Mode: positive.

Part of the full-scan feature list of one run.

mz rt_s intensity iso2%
153.987 1076 2.3e1 -
145.979 1076 1.9e1 -
410.788 1076 1.6e1 -
171.997 1076 4.4e1 -
318.805 1076 1.8e1 -
495.793 1076 7.3e0 -
172.001 1077 4.3e1 -
144.985 1077 3.9e1 -
125.969 1077 2.0e1 -
102.097 1077 1.2e1 -
208.425 1077 1.1e1 -
121.967 1077 8.1e0 -
512.833 1077 3.0e1 -
300.915 1077 2.5e1 -
153.006 1077 1.9e1 -
642.651 1077 1.1e1 -
568.727 1077 5.1e0 -
110.525 1078 4.1e1 -
137.995 1078 1.8e1 -
380.806 1078 1.0e1 -
412.779 1078 8.1e0 -
102.013 1078 8.1e0 -
146.978 1078 2.2e1 -
525.723 1078 1.9e1 -
172.961 1078 1.6e1 -
362.793 1078 9.1e0 -
416.795 1078 5.1e0 -
334.792 1079 1.2e1 -
102.512 1079 9.1e0 -
263.879 1079 3.4e1 -
288.901 1079 1.6e1 -
127.460 1079 1.5e1 -
130.010 1079 7.5e0 -
100.937 1079 7.2e0 -
170.470 1080 5.1e0 -
169.985 1080 3.4e1 -
144.990 1080 2.2e1 -
517.723 1080 7.1e0 -
145.938 1081 3.4e1 -
262.871 1081 2.7e1 -
